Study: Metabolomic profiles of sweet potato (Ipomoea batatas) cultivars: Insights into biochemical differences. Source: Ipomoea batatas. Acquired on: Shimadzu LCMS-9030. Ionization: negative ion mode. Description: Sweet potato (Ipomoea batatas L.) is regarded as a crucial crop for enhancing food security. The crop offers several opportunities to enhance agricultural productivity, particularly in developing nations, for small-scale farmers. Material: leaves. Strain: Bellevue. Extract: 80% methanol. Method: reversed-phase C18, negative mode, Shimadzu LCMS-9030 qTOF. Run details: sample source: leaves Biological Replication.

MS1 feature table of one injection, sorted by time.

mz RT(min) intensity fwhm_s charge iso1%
449.7421 7.90 2.1e3 3 - -
447.0418 7.90 1.8e3 3 - -
421.8437 7.90 1.5e3 3 - -
445.0530 7.90 1.2e3 3 - -
450.6170 7.90 1.1e3 19 - -
449.9347 7.90 1.1e3 11 - -
547.3914 7.90 9.5e2 2 - -
445.4516 7.90 2.0e3 1 - -
450.1379 7.90 1.8e3 19 3 57
450.9851 7.90 8.7e2 18 - -
448.5403 7.91 3.7e3 21 - -
449.0555 7.91 2.6e3 18 - -
897.6580 7.91 1.0e3 3 - -
450.7618 7.91 8.7e2 9 - -
448.5906 7.91 3.8e3 21 - -
449.7153 7.91 1.9e3 9 2 37
445.5371 7.91 1.3e3 3 - -
445.8277 7.91 1.1e3 2 - -
449.9771 7.91 1.0e3 10 - -
449.8621 7.92 1.2e3 8 - -
444.7339 7.92 1.1e3 2 - -
448.9630 7.92 2.1e3 7 - -
446.1398 7.92 1.3e3 1 - -
446.4290 7.92 1.1e3 7 - -
480.3021 7.92 9.8e2 11 - -
447.6516 7.92 2.7e3 6 - -
449.6312 7.92 2.4e3 20 - -
421.3347 7.92 1.6e3 17 - -
563.1731 7.92 1.4e3 13 - -
421.4624 7.92 1.4e3 3 - -
445.1409 7.92 1.3e3 2 - -
253.2176 7.92 9.1e2 13 - -
445.0814 7.92 9.0e2 3 - -
421.5937 7.93 1.3e3 2 - -
184.9813 7.93 9.2e2 4 - -
421.8773 7.93 1.7e3 1 - -
421.9446 7.93 1.2e3 4 - -
450.5645 7.93 1.1e3 11 - -
446.9399 7.93 8.7e2 1 - -
445.1150 7.93 1.1e3 3 - -
917.6499 7.93 9.7e2 2 - -
447.1771 7.94 3.0e3 2 - -
450.0687 7.94 2.0e3 19 - -
421.6956 7.94 1.3e3 3 - -
548.1050 7.94 1.1e3 3 - -
421.8512 7.94 8.7e2 2 - -
449.6907 7.94 2.5e3 17 - -
449.5173 7.94 1.9e3 20 - -
445.6358 7.94 1.6e3 2 - -
445.5445 7.94 1.6e3 4 - -
547.4379 7.94 9.9e2 1 - -
421.7600 7.94 9.5e2 2 - -
447.4756 7.95 3.6e3 10 - -
449.5974 7.95 2.5e3 2 - -
447.1415 7.95 2.1e3 3 - -
913.5935 7.95 1.1e3 10 - -
421.9670 7.95 9.8e2 2 - -
991.4093 7.95 9.6e2 7 - -
896.6526 7.95 9.6e2 4 - -
421.4459 7.95 1.6e3 1 3 81
447.0703 7.95 1.3e3 4 - -
447.6389 7.95 2.6e3 8 - -
444.0324 7.96 1.1e3 1 - -
447.0928 7.96 1.1e3 2 - -
509.2901 7.96 1.0e3 6 - -
422.3587 7.96 2.5e3 5 - -
451.2565 7.96 1.5e3 10 - -
421.8985 7.96 1.3e3 3 - -
447.0600 7.97 1.3e3 3 - -
445.5860 7.97 9.3e2 2 - -
837.4855 7.97 2.6e3 37 1 50
421.5026 7.97 1.1e3 6 - -
551.2612 7.97 9.2e2 7 - -
920.5025 7.97 9.0e2 3 - -
422.5933 7.97 1.6e3 2 - -
422.3870 7.97 9.4e2 5 - -
547.4286 7.98 1.3e3 2 - -
421.6677 7.99 1.7e3 5 - -
100.9331 7.99 2.0e3 15 - -
445.3588 7.99 1.4e3 3 - -
952.4227 8.00 1.0e3 18 1 63
421.9942 8.00 1.1e3 2 - -
421.4756 8.00 1.0e3 3 - -
421.7902 8.01 1.7e3 1 - -
421.8533 8.01 1.1e3 3 - -
651.2158 8.01 1.0e3 9 - -
422.1794 8.01 9.1e2 2 - -
421.7397 8.01 8.6e2 2 - -
588.1800 8.01 2.0e3 23 - -
895.6991 8.01 1.6e3 5 - -
280.1497 8.01 1.5e3 2 - -
896.6826 8.01 9.3e2 1 - -
583.2274 8.02 3.0e3 20 - -
185.0220 8.02 2.8e3 15 - -
445.5243 8.02 1.1e3 2 - -
447.1490 8.02 3.4e3 1 - -
422.3627 8.02 2.8e3 3 - -
949.5689 8.02 1.3e3 7 1 57
421.8767 8.02 1.2e3 3 - -
421.8976 8.02 1.1e3 2 1 39
